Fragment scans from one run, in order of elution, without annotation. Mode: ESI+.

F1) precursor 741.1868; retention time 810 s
strong (>30%): 167.056 239.093 299.061 359.027
medium (5-30%): 149.045 168.057 225.042 240.096 281.051 283.029 285.009 300.064 301.060 341.020 344.974 355.071 356.069 360.026 361.022 415.041 416.039 429.084
weak (<5%): 221.084 227.038 326.962 345.980 346.971 417.036

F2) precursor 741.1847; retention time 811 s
strong (>30%): 167.056 239.094 299.061 359.027
medium (5-30%): 149.045 225.045 240.095 281.052 285.008 300.062 301.059 341.017 344.979 345.978 355.069 356.068 360.029 361.026 415.037 416.039 417.034 429.088
weak (<5%): 147.063 168.054 226.041 241.094 282.053 342.997

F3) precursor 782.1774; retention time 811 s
strong (>30%): 782.185
medium (5-30%): 299.061 300.064 301.061 355.072 356.071 357.067 360.025 361.027 371.096
weak (<5%): 169.050 184.074 223.066 224.062 225.044 285.010 287.004 302.054 358.068 359.029 359.068 362.022 372.099 373.099 374.097 431.086 432.091 447.130

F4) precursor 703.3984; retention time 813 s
strong (>30%): 671.382 672.382
medium (5-30%): 147.113 184.073 228.149 483.231 497.280 498.284 501.234 522.517 573.483 575.508 576.501 631.314 632.315 645.365 647.355 648.353 649.358 673.383 685.396 689.399 690.395 701.424
weak (<5%): 269.148 284.285 593.454 671.290

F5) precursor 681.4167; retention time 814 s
strong (>30%): 481.214 513.242 535.294 537.277 569.303 625.361
medium (5-30%): 425.149 439.207 457.174 458.183 479.228 482.219 495.264 496.272 514.241 515.244 538.285 551.325 569.237 570.300 571.308 591.354 592.351 593.335 594.344 626.361 647.422 648.405

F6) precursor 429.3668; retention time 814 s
strong (>30%): 165.089 177.091
medium (5-30%): 135.080 135.114 139.076 149.094 163.111 166.072 166.095 175.109 177.124 179.107 187.107 191.105 205.121 215.143 219.139 233.151 247.168 401.342 429.364
weak (<5%): 121.098 137.096 151.078 163.149 203.105 261.181 303.230

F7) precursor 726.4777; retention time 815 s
strong (>30%): 569.302 685.433 686.435
medium (5-30%): 147.117 148.997 235.132 263.238 439.204 481.209 495.262 496.265 497.276 513.244 552.333 570.321 591.366 599.488 600.524 607.391 608.402 625.363 626.364 647.422 648.426 664.464 681.429 682.435 687.433

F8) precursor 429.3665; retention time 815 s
strong (>30%): 165.090 191.107
medium (5-30%): 137.095 139.072 149.094 163.110 166.094 175.110 177.090 187.113 201.126 205.122 219.137 233.153
weak (<5%): 135.079 173.133 176.115 177.129 178.095 179.105 187.149 189.124 191.141 192.113 203.111 206.125 215.143 303.235

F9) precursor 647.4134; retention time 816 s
strong (>30%): 647.421
medium (5-30%): 410.229 423.163 479.235 480.235 535.300 537.297 591.363
weak (<5%): 271.110 349.287 367.117 424.157 481.233 536.299

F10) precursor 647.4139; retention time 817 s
strong (>30%): 647.421
medium (5-30%): 423.169 479.232 535.294 536.301 591.362
weak (<5%): 102.058 135.112 200.885 203.135 345.160 367.103 379.303 380.297 381.304 396.219 424.175 479.170 480.232 591.317 592.374 645.361 645.526

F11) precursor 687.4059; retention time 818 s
strong (>30%): 687.415
medium (5-30%): 575.498 576.504 685.435
weak (<5%): 95.084 107.085 109.077 112.995 123.114 137.129 169.023 195.002 195.097 239.233 244.159 263.233 313.270 314.275 321.259 337.277 339.236 340.284 415.301 573.491 574.488 655.462 684.542 685.557

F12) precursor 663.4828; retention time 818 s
strong (>30%): 495.265 551.329 663.493
medium (5-30%): 383.140 421.264 435.280 439.199 440.203 479.239 496.264 497.265 535.299 552.330 553.323 576.466 591.349 607.392 608.396 647.418
weak (<5%): 147.113 165.088 403.263 422.267 423.166 494.485 498.248 592.365 645.476

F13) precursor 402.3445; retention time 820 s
strong (>30%): 137.059 138.066 177.091
medium (5-30%): 109.064 123.038 136.050 150.064 163.073 178.098 191.107 192.110 206.128
weak (<5%): 81.068 97.028 108.051 121.060 139.072 150.098 159.080 310.000 310.992 399.302 400.354

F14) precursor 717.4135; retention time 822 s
strong (>30%): 669.405 670.413 702.406 703.407
medium (5-30%): 228.148 402.293 403.297 416.303 441.210 481.250 482.245 497.282 498.277 514.258 634.370 661.441 671.414 687.424 688.419 700.417 702.305 704.350 704.411
weak (<5%): 117.091 138.052 235.161 425.186 672.418

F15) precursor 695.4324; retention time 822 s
strong (>30%): 479.233 535.297 536.300 591.359 647.422
medium (5-30%): 367.110 423.176 424.170 453.184 480.238 509.246 537.295 592.362 633.407 647.352 648.425
weak (<5%): 291.078 404.204 435.164 510.253 527.237 535.217 549.313 565.312 593.367 605.374 649.412 649.471

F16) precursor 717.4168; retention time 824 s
strong (>30%): 669.404 670.411 702.402 703.402
medium (5-30%): 228.145 402.288 416.303 441.215 481.244 497.280 498.277 514.245 655.387 671.422 687.420 704.419 717.427
weak (<5%): 213.124 214.131 229.150 403.292 414.298 482.255 515.256 591.364 613.349 630.340 688.411

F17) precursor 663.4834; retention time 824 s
strong (>30%): 495.263 663.491
medium (5-30%): 421.270 439.201 496.267 551.329 552.332 576.462 577.464 607.396 645.483
weak (<5%): 128.029 334.238 383.140 403.255 422.275 435.280 440.212 494.492 495.196 497.271 553.307 558.466 576.396 601.492 608.396 609.409 646.475

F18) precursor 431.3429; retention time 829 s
strong (>30%): 165.092 167.069
medium (5-30%): 133.098 135.078 137.097 139.074 149.097 151.073 163.113 164.118 165.054 166.092 168.076 173.136 175.074 177.090 179.073 189.094 191.107 191.143 192.111 193.084 203.107 205.119 207.099 207.137 222.124 231.139

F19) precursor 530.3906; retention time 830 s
strong (>30%): 164.083 165.090 238.251 256.265 265.108 430.379
medium (5-30%): 147.079 149.090 166.094 177.083 205.123 257.273 355.332 430.318 431.388 510.490
weak (<5%): 97.100 98.055 105.002 136.085 153.087 239.255 404.789

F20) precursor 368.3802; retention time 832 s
strong (>30%): 130.157 312.327
medium (5-30%): 95.084 173.096 256.259 313.328

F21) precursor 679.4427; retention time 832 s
strong (>30%): 493.251 549.313 550.313 605.375 606.382 661.436 662.444
medium (5-30%): 116.066 383.159 437.189 438.186 439.201 494.247 495.219 495.271 496.269 511.256 513.238 551.322 552.326 569.311 607.384 625.362 663.439 677.487
weak (<5%): 293.208 417.211 458.189

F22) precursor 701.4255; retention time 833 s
strong (>30%): 701.428
weak (<5%): 133.098 175.149 184.075 261.219 399.232 510.847 573.483 575.503 671.395 699.521

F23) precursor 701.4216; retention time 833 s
strong (>30%): 701.429
weak (<5%): 99.042 119.081 136.120 137.058 155.012 165.089 219.208 221.126 239.233 261.227 313.268 573.481 574.486 575.511 671.396

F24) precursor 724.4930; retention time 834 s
strong (>30%): 148.998 495.264 549.313 550.315 551.331 552.329 605.373 606.371 607.394 661.436 662.442 679.444 685.431
medium (5-30%): 439.202 493.247 496.268 511.258 553.331 599.510 608.395 623.392 624.385 647.421 663.451 664.467 680.443 681.458 686.434

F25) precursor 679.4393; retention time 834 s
strong (>30%): 493.250 549.312 550.316 605.375 661.439
medium (5-30%): 437.188 439.204 494.254 495.265 496.272 511.262 512.267 551.324 552.326 567.324 568.319 606.378 607.387 623.383 662.437 679.443
weak (<5%): 383.142 440.206 451.198 455.194 507.263 624.385 663.442

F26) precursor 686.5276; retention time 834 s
strong (>30%): 145.100 147.114 239.237 263.241 309.260 337.250 355.263 430.292 573.472 575.503 576.502
medium (5-30%): 121.100 133.102 149.136 161.130 169.027 199.147 201.169 215.177 216.183 227.186 229.160 245.150 259.167 310.266 356.270 412.291 574.483

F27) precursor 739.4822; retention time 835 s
strong (>30%): 511.259 567.323 568.326 623.385 624.386 679.448
medium (5-30%): 439.196 440.202 455.204 495.266 496.264 512.257 513.264 529.271 549.316 551.328 552.330 569.320 585.341 607.383 625.377 641.397 647.403 661.427 662.434 680.451 681.445 701.418

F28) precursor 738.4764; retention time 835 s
strong (>30%): 511.259 567.322 568.322 623.385 624.389 679.451
medium (5-30%): 439.202 440.201 454.287 455.199 493.254 495.266 496.274 512.261 513.265 529.279 549.314 551.330 552.327 567.250 569.288 569.345 605.373 607.396 625.392 680.450 735.539 736.540

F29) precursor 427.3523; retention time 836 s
strong (>30%): 165.089
medium (5-30%): 137.094 149.092 163.111 164.083 166.095 177.091 191.105 203.104 205.122 206.124
weak (<5%): 81.069 95.086 107.050 109.096 111.044 131.083 135.065 149.131 151.119 165.035 173.138 175.115 187.110 189.091 189.127 201.128 219.137

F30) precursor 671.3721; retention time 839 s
strong (>30%): 109.095 133.099 137.094 163.149 177.089 181.087 197.075 255.190 285.002 299.081 301.055 358.070 360.025 365.083 414.321 419.986 655.482

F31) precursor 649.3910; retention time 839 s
strong (>30%): 363.174 387.167 537.274 593.344 647.427
medium (5-30%): 135.120 147.115 175.112 247.109 307.106 331.112 364.177 388.176 389.183 423.165 426.139 443.241 481.159 481.211 491.258 495.271 519.271 538.282 539.281 551.323 594.353 595.343

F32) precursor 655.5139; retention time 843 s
strong (>30%): 145.060 233.223 251.235 280.261 308.258 326.270 395.289
medium (5-30%): 95.084 106.049 121.100 137.130 149.135 151.145 163.070 207.205 234.228 252.247 281.261 282.248 283.244 298.273 307.116 309.263 327.276 330.265 396.289 413.301 414.302

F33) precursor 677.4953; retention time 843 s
strong (>30%): 435.283 549.313 590.475 605.375
medium (5-30%): 128.028 145.044 229.229 240.094 251.189 348.253 425.127 436.296 437.183 439.196 493.246 495.258 511.265 544.472 550.293 551.331 567.311 572.453 591.478 607.377 615.506 659.506 661.439 662.442

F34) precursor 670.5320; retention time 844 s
strong (>30%): 201.163 339.270 414.299
medium (5-30%): 109.100 119.048 121.098 135.114 145.058 158.077 163.147 198.112 203.106 215.174 217.159 227.162 230.201 238.141 243.176 243.209 265.197 281.277 306.185 321.255 340.271 341.017 359.041 414.243 415.300

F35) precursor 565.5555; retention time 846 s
strong (>30%): 282.279 310.309
medium (5-30%): 281.295 283.281 299.305 309.326 311.313 327.335 328.337
weak (<5%): 300.308 312.316

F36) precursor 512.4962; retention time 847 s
strong (>30%): 242.246 252.269 270.278 494.495
medium (5-30%): 95.085 123.040 123.112 240.264 243.249 253.269 256.266 271.279 283.244 283.278 288.287 476.479 495.503
weak (<5%): 135.112 195.090 209.077 235.238 236.201 266.243 271.234 289.296 494.427

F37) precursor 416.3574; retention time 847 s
strong (>30%): 151.074
medium (5-30%): 119.084 150.068 152.079 177.092 191.107
weak (<5%): 107.048 122.070 123.084 135.080 137.061 153.094 159.018 163.075 163.108 164.077 165.092 173.092 176.078 187.109 205.117 219.145

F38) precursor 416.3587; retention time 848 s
strong (>30%): 151.074
medium (5-30%): 150.066 152.080 177.091 191.106 416.365
weak (<5%): 122.073 123.078 163.073 164.081 192.111 205.122

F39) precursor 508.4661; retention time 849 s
strong (>30%): 236.236
medium (5-30%): 224.238 228.226 237.241 238.234 242.250 252.270 254.243 494.485
weak (<5%): 97.028 109.101 121.099 137.095 209.058 209.083 270.278 322.099

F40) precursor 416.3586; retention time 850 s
strong (>30%): 151.074
medium (5-30%): 150.067 152.080 177.090 191.106 416.365
weak (<5%): 122.071 123.079 164.083 192.110 205.122

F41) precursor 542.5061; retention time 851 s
strong (>30%): 252.268 270.276 272.256 524.500 525.505
medium (5-30%): 95.086 96.091 236.985 240.271 250.995 253.272 254.246 256.263 264.987 270.989 271.281 273.259 283.267 284.294 288.292 311.293 506.493 507.502 513.261 514.269 540.530
weak (<5%): 252.237 464.273

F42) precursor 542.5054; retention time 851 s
strong (>30%): 252.268 270.278 524.502 525.510
medium (5-30%): 240.269 241.273 253.270 256.262 271.282 272.259 311.290 506.489
weak (<5%): 95.084 97.100 109.099 110.105 123.115 151.037 226.248 235.004 250.998 254.247 283.265 284.298 288.287 476.478 507.487 526.498

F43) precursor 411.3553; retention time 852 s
strong (>30%): 97.063 109.063
medium (5-30%): 95.087 98.069 105.068 107.081 109.098 110.065 121.096 123.078 133.102 135.115 145.103 149.137 161.128 171.114 185.135 203.141 211.148 213.168 215.176 217.154 217.191 245.189 253.196 255.208 299.230 411.359

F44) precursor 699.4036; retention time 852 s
strong (>30%): 95.079 98.985 117.087 123.079 133.100 135.117 137.057 145.096 146.097 149.130 160.086 175.145 183.034 189.163 285.176 313.264 318.210 414.299 415.297 427.261 527.249 564.473 573.435 573.480 574.507 575.497 671.391

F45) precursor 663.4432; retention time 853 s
strong (>30%): 439.202 495.263 551.327
medium (5-30%): 383.144 440.205 496.270 497.262 552.329 607.385 608.395 663.440
weak (<5%): 119.084 159.112 307.105 384.136 422.188 441.198 497.302 553.333 609.411

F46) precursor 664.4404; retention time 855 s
strong (>30%): 439.201 495.264 496.273 551.328
medium (5-30%): 383.138 440.204 497.268 552.329 553.328 607.387 608.386
weak (<5%): 111.118 181.083 327.080 329.153 363.172 384.147 441.204 495.176 496.192 497.214 498.261 609.397 622.040 662.448

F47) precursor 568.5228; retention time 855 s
strong (>30%): 264.267 282.277 310.308 311.315
medium (5-30%): 252.270 265.270 281.292 283.280 284.295 299.307 300.301 309.327 312.326 327.338
weak (<5%): 95.088 153.052 307.151 329.352 347.872 566.553

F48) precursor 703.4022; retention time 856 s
strong (>30%): 671.383 672.384 701.428
medium (5-30%): 165.087 265.255 483.228 574.499 575.502 631.311 632.326 645.359 646.367 673.390 685.348 685.401 686.391 700.428 703.411
weak (<5%): 149.045 149.091 243.208 277.061 309.257 367.137 481.251 483.159 484.226 671.258

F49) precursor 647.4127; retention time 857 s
strong (>30%): 479.234 535.296 536.301 591.358 592.362
medium (5-30%): 347.146 423.171 480.238 537.298 593.360
weak (<5%): 367.104 403.208 424.167 536.238

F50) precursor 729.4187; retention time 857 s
strong (>30%): 647.425 648.427 729.427
medium (5-30%): 479.236 535.303 536.301 591.355 592.359 649.423 683.434 684.423 685.435 686.439
weak (<5%): 195.144 205.080 551.283 601.518 625.354 687.452

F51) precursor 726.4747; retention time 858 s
strong (>30%): 535.300 591.357 647.424 648.426 685.432
medium (5-30%): 439.208 440.202 479.240 495.263 496.273 497.269 536.285 549.314 551.324 552.331 553.323 591.248 592.362 599.501 605.381 607.375 608.408 649.424 651.397 663.418 664.461 683.418 686.449

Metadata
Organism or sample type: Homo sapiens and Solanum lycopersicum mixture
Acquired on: maXis
Preparation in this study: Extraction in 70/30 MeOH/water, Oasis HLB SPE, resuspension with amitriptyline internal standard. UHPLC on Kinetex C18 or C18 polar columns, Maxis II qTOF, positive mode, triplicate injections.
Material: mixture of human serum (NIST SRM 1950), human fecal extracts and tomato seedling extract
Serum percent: 25
Extract: 70/30 methanol/water, SPE Oasis HLB
Project: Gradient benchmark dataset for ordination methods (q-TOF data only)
